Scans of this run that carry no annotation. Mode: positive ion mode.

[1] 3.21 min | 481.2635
110.0711|46
121.0642|37
123.0453|35
205.0858|72
237.1044|31
255.1010|85
281.0869|60
282.0843|32
325.1074|176
326.1117|43
327.0827|51
369.0960|40
464.2805|36
481.2629|999

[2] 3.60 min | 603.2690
227.0605|185
228.0638|24
245.0709|331
246.0739|36
263.0814|550
264.0843|53
281.0915|33
415.1652|999
416.1685|179
417.1705|45
419.1573|13
433.1754|58
434.1786|13

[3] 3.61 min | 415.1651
153.0221|26
171.0340|76
189.0445|42
201.0452|28
209.0485|199
227.0603|447
228.0616|57
245.0708|999
246.0743|110
263.0811|707
264.0832|80
281.0891|52
413.2561|26
415.1651|43

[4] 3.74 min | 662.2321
225.0919|13
249.0912|44
250.0963|11
253.0868|20
267.1031|221
268.1068|44
277.0871|18
285.1133|24
295.0974|999
296.1008|200
297.1025|20
313.1074|97
314.1107|22

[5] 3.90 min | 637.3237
271.1457|29
287.1372|37
329.1492|24
333.0647|49
343.1672|399
344.1741|999
345.1753|223
346.1772|42
469.2603|196
470.2666|80
512.2346|117
513.2422|49
533.1120|31
637.3225|400

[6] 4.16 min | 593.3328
272.1604|20
343.1675|361
344.1735|999
345.1789|216
346.1780|27
351.2113|17
451.2395|25
452.2187|34
453.2152|17
468.2498|276
469.2562|218
470.2642|100
591.3243|33
593.3299|559

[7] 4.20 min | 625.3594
393.9744|38
413.9745|15
415.9708|16
455.9859|22
457.9843|12
468.2495|17
475.9943|31
477.9897|65
540.0063|125
541.0120|19
558.0186|42
559.0165|12
622.0291|999
623.0322|271

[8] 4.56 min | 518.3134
107.0861|50
123.0456|86
135.0807|51
179.0683|65
181.0838|54
197.0838|69
207.1322|51
261.1238|51
272.0858|58
291.1238|67
400.2479|95
515.2903|60
516.2988|62
518.3116|999

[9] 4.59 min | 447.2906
107.0862|22
133.0671|41
133.0997|25
136.0628|131
139.1163|22
159.0791|24
163.1470|28
216.0781|26
243.0555|25
268.1632|24
299.0804|23
445.2249|36
445.2836|30
447.2940|999

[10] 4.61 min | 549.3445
123.0437|30
227.1536|25
261.1127|43
299.1765|473
300.1845|999
301.1862|178
302.1941|33
311.1512|25
424.2605|104
425.2673|166
426.2692|81
547.3193|38
547.3723|30
549.3443|352

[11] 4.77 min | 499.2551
93.0718|29
123.0425|29
181.0853|34
251.0982|71
267.1213|33
269.1074|365
270.1122|70
287.1181|594
288.1225|73
305.1281|999
306.1311|135
323.1389|99
386.2731|45
499.2569|164

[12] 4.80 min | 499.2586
123.0410|101
137.0592|77
181.0822|87
193.0848|89
251.0960|135
267.1204|86
269.1087|244
287.1181|519
295.1511|80
305.1285|999
306.1326|160
309.1682|91
386.2657|94
499.2573|175

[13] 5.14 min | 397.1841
95.0545|63
109.1034|52
119.0858|65
133.1040|73
137.0544|65
157.1016|52
181.0804|87
209.0770|113
257.2084|69
297.0641|60
397.1847|999

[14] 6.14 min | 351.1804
109.1023|56
123.0842|53
193.0902|51
235.0992|88
235.1324|58
293.1381|134
297.0393|999
298.0446|138
303.2659|63

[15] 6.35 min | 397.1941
121.0643|55
123.0437|181
133.1019|61
139.0061|66
171.1201|63
181.0861|66
185.0356|55
205.0820|64
209.0817|74
221.1189|61
237.1116|87
311.1866|76
312.1942|61
397.1979|999

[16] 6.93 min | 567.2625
113.0610|13
123.0433|14
195.1003|13
209.0853|13
223.0943|14
493.2623|16
506.2287|31
521.2584|28
537.2570|29
539.2692|19
565.0603|16
565.2450|999
565.3365|22
567.2587|254

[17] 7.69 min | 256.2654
88.0766|61
102.0944|151
135.1157|55
158.1548|54
186.1879|56
256.2626|999

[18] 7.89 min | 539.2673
123.0429|48
165.0875|24
181.0835|32
209.0838|33
237.1151|36
249.1095|26
293.1400|40
295.1527|33
349.1618|25
480.2717|24
481.2563|32
495.2693|31
537.2720|34
539.2657|999

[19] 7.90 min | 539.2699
107.0877|50
137.0598|53
177.0886|47
179.0675|52
181.0833|54
235.1363|46
237.1136|101
251.1269|61
293.1361|63
295.1483|55
467.2588|48
480.2506|62
537.2703|75
539.2660|999

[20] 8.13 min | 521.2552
123.0432|104
163.0749|89
179.0692|76
181.0828|61
195.1029|60
223.1004|88
251.0897|82
275.1257|62
295.1542|128
353.1932|85
361.2334|67
455.3304|73
519.2552|201
521.2527|999

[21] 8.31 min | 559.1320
123.0420|64
179.0706|67
181.0841|159
193.0880|49
195.1005|135
197.0733|68
209.0779|59
237.1084|85
238.1190|52
291.1518|50
295.1492|85
301.2173|84
557.3127|83
559.1332|999

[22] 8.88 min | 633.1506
123.0417|53
137.0580|70
179.0667|49
181.0842|73
193.0847|49
195.0979|45
197.0790|55
237.1081|68
239.1260|55
295.1559|55
329.1639|59
355.0729|47
631.4562|64
633.1469|999

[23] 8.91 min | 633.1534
123.0437|150
181.0876|91
197.0770|88
209.0802|66
223.0941|80
237.1100|112
251.1270|112
255.1206|104
267.1245|78
295.1524|87
349.1957|55
351.1704|56
369.1954|61
633.1482|999

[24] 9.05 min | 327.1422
113.0616|303
121.0626|359
123.0421|342
123.0799|217
177.0901|228
179.0688|632
183.0627|212
193.0824|317
209.0808|334
237.1126|621
267.1178|757
284.2940|999
285.2964|289
325.1567|292

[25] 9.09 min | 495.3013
123.0427|48
137.0598|35
163.0754|28
179.0670|66
184.8929|24
193.0857|57
195.1014|31
209.0773|31
237.1111|102
251.1281|23
253.1069|23
267.1244|35
293.1368|32
495.3008|999

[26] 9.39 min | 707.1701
123.0451|76
137.0583|117
181.0856|55
209.0790|56
237.1091|111
251.1278|94
293.1406|69
295.1527|68
311.1519|61
325.1672|54
357.0706|50
385.1904|51
703.5397|52
707.1689|999

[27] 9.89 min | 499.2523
123.0427|668
137.0581|377
179.0688|414
181.0832|548
193.0838|461
195.1000|370
197.0772|293
209.0777|255
237.1101|999
251.1245|410
295.1539|457
309.1691|344
369.1881|269
499.2532|295

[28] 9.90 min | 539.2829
123.0433|394
137.0574|312
179.0691|410
181.0834|511
193.0854|222
195.0989|520
223.0968|293
235.1317|265
237.1108|999
251.1277|333
282.2811|239
293.1376|234
295.1524|552
537.2731|288

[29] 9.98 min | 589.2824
123.0430|563
137.0569|163
181.0851|180
195.1016|200
197.0788|300
209.0785|145
211.0958|161
223.0939|137
237.1123|531
251.1295|162
255.1221|225
295.1537|244
329.1611|133
587.5471|999

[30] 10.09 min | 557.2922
123.0433|902
137.0583|415
181.0866|362
193.0848|256
195.1004|518
235.1311|300
237.1110|999
251.1242|344
255.1219|303
295.1525|395
309.1695|268
311.1479|431
555.2811|280
557.2941|300

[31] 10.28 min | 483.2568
121.0633|223
123.0418|741
137.0591|353
179.0708|301
181.0858|360
193.0863|216
195.1009|431
209.0799|339
223.0959|195
235.1351|268
237.1104|999
295.1530|610
481.2681|273
483.2542|307

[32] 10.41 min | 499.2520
123.0422|799
137.0577|334
179.0695|376
179.1033|265
181.0842|433
193.0833|252
195.1008|495
223.0946|372
235.1314|324
237.1107|999
251.1267|359
255.1213|243
295.1512|394
369.1879|250

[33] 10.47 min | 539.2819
123.0429|725
179.0683|481
181.0832|663
193.0848|434
195.1004|623
209.0783|302
235.1338|313
237.1108|874
251.1255|378
282.2777|306
295.1525|999
351.1801|333
537.2653|313
539.2779|313

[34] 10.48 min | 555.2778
123.0419|939
137.0596|446
179.0687|360
181.0854|603
193.0848|495
195.0997|469
197.0788|348
209.0793|291
235.1313|378
237.1099|999
251.1259|345
293.1375|275
295.1529|594
553.2984|443

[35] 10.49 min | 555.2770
123.0431|976
137.0594|328
179.0676|398
181.0833|715
195.0990|460
197.0784|287
235.1330|350
237.1109|999
251.1260|459
253.1046|403
267.1221|290
295.1529|474
311.1470|457
553.2925|362

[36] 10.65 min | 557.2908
123.0428|946
137.0576|349
179.0675|362
181.0844|798
195.0993|999
197.0778|508
223.0943|330
235.1299|312
237.1092|935
251.1271|361
295.1506|517
311.1493|444
555.2790|324
557.2946|313

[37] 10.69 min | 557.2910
123.0424|892
137.0583|586
179.0713|451
181.0841|714
195.0991|500
197.0798|649
226.9505|342
235.1321|348
237.1104|999
251.1270|545
253.1061|323
295.1554|566
311.1476|350
555.2830|316

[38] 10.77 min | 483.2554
123.0421|556
137.0577|220
179.0684|310
179.1064|233
181.0848|457
193.0854|314
195.1004|280
209.0796|347
223.0933|256
235.1318|277
237.1105|999
251.1270|236
293.1387|259
295.1508|588

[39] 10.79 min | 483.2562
123.0427|617
137.0580|290
179.0700|360
181.0835|401
193.0843|310
195.1017|432
223.0948|262
235.1321|290
237.1105|999
251.1275|346
295.1537|763
353.1964|344
481.2454|243
481.2747|265

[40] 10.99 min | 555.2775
123.0425|804
158.9657|389
179.0671|336
181.0860|563
193.0832|346
195.1000|608
197.0787|448
209.0801|306
226.9498|342
237.1101|999
251.1262|359
295.1515|604
311.1472|392
553.2872|298

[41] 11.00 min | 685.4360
123.0425|17
137.0592|9
181.0826|11
195.1005|13
197.0775|9
223.0961|9
226.9534|11
237.1098|24
295.1527|18
311.1484|11
369.1887|13
381.1919|10
385.1848|11
685.4362|999

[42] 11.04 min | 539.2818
123.0421|607
137.0581|293
158.9648|287
179.1052|298
181.0848|431
195.1009|491
221.1152|299
223.0931|314
237.1108|999
251.1263|479
293.1354|343
295.1522|817
353.1940|282
537.2612|400

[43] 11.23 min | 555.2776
123.0427|572
137.0579|561
177.0910|325
179.0690|385
181.0844|677
195.1001|693
197.0789|327
226.9543|360
237.1099|999
251.1266|572
267.1219|322
295.1534|697
311.1492|459
553.2867|376

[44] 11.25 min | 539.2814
123.0418|174
137.0587|123
181.0830|143
195.1004|120
197.0787|96
237.1106|261
251.1264|105
281.2965|119
282.2796|999
283.2820|265
293.1363|104
295.1512|150
299.3079|234
539.2823|124

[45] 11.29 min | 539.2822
123.0435|160
179.0695|83
181.0837|81
193.0855|97
197.0789|73
209.0772|90
235.1308|89
237.1108|204
281.2955|169
282.2798|999
283.2839|209
293.1344|72
295.1511|169
299.3060|259

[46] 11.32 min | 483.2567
123.0425|834
177.0876|272
179.0693|322
181.0854|388
193.0842|430
195.0989|567
209.0792|283
223.0934|313
235.1310|416
237.1090|999
251.1261|274
295.1512|769
481.2795|270
483.2551|352

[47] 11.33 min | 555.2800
123.0423|919
158.9644|392
179.0691|394
181.0838|869
195.1007|644
197.0811|357
209.0775|462
223.0970|365
235.1310|379
237.1101|999
251.1258|430
295.1554|815
311.1488|488
553.2955|384

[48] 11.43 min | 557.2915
123.0432|999
137.0589|347
158.9656|356
179.0684|361
181.0835|532
195.1003|520
197.0786|497
223.0946|330
226.9518|471
237.1097|766
295.1537|499
311.1489|364
351.1772|356
557.2924|416

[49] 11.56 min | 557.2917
123.0431|999
137.0573|634
177.0917|371
179.0690|533
181.0845|797
195.1011|510
197.0808|580
223.0911|387
226.9521|437
235.1309|390
237.1114|773
251.1260|390
295.1547|720
557.2927|435

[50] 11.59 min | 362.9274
90.9779|999
123.0401|168
158.9659|489
179.0681|232
191.0686|151
193.0851|240
226.9526|399
237.1121|186
295.1122|132
295.1528|139
305.1349|218
307.1519|158
361.1936|155
361.2368|160

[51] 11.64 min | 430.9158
90.9780|999
123.0420|413
137.0573|104
158.9656|915
193.0876|109
195.0979|100
197.0820|219
209.0799|133
211.0941|107
226.9534|331
237.1126|110
297.1338|102
375.2129|101
429.3168|147

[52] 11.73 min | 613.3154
123.0429|999
137.0579|364
158.9648|341
181.0847|600
193.0858|338
195.1009|405
197.0801|480
205.0440|395
209.0789|357
237.1095|738
255.1210|350
295.1519|585
311.1453|658
323.1475|384

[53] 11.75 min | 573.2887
123.0426|999
137.0580|431
181.0836|484
195.1016|372
197.0788|383
209.0801|360
237.1071|789
251.1258|337
253.1043|283
255.1227|294
295.1502|431
311.1443|281
323.1453|277
573.2908|414

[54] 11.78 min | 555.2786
123.0435|840
158.9652|330
181.0854|605
193.0845|394
195.1006|548
197.0807|271
209.0782|312
235.1324|289
237.1109|999
251.1275|390
267.1223|278
295.1534|628
309.1690|296
311.1467|383

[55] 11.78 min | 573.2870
123.0426|999
137.0580|366
181.0833|440
195.1003|686
197.0793|323
209.0785|278
237.1102|569
251.1258|443
255.1199|319
295.1537|373
329.1517|258
571.2740|247
571.3127|287
573.2892|372

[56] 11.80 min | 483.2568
123.0429|706
137.0584|241
177.0880|211
179.0682|501
181.0851|475
193.0849|349
195.1001|581
209.0818|239
223.0955|234
235.1322|285
237.1105|999
251.1281|392
295.1526|787
481.2598|264

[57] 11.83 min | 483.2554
123.0424|814
179.0681|430
181.0856|592
193.0838|348
195.1006|428
209.0811|358
235.1292|323
237.1098|979
251.1242|329
295.1516|999
351.1756|284
353.1927|302
481.2718|311
483.2513|295

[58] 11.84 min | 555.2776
123.0425|984
137.0585|671
179.0693|448
181.0849|953
193.0836|377
195.1010|484
197.0794|367
235.1305|392
237.1110|999
251.1243|496
293.1346|425
295.1534|742
311.1462|404
553.2938|438

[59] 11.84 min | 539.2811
123.0426|851
179.0698|411
181.0843|507
193.0847|292
195.0994|469
197.0799|380
235.1286|351
237.1098|999
251.1242|306
277.1421|373
293.1378|366
295.1523|740
537.2689|372
539.2827|459

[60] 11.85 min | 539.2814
123.0435|437
137.0585|286
179.0685|302
181.0845|523
193.0828|249
195.1001|359
209.0780|320
223.0935|276
235.1306|268
237.1110|999
251.1265|408
293.1367|269
295.1535|829
539.2758|298

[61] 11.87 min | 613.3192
123.0433|640
137.0594|428
179.0685|386
181.0844|458
195.0999|500
197.0777|315
211.0944|276
226.9504|280
237.1106|999
253.1056|277
295.1509|569
311.1471|539
323.1452|344
613.3221|412

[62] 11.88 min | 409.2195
123.0425|200
179.0699|868
181.0839|193
193.0857|218
195.1004|312
205.0440|197
209.0809|320
223.0954|318
237.1091|999
293.1376|226
349.1652|204
351.1789|320
407.2054|272
409.2185|509

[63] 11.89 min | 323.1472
123.0429|215
177.0870|211
179.0685|240
193.0840|223
209.0793|267
219.1056|141
235.1294|514
237.1092|212
263.1618|187
265.1062|685
267.1173|398
321.1351|151
321.1577|149
323.1452|999

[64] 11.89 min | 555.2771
123.0421|868
137.0593|457
158.9646|274
179.0683|248
181.0835|638
193.0838|330
195.0998|399
209.0806|315
223.0967|285
235.1313|371
237.1115|999
251.1261|417
295.1524|460
553.2924|334

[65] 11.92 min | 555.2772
123.0421|782
137.0576|310
179.0689|380
181.0851|579
193.0846|328
195.1004|712
197.0777|310
235.1320|290
237.1100|999
251.1249|479
253.1034|274
295.1528|472
311.1464|286
353.1912|288

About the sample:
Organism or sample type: Ceratotherium simum simum
MS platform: maXis
Study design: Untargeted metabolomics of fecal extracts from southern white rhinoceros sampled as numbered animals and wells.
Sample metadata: method: C18 RP-UHPLC, positive mode, Bruker maXis Impact; extract: methanol; material: feces
Dataset: SD Zoo - TheWilds - Maxis
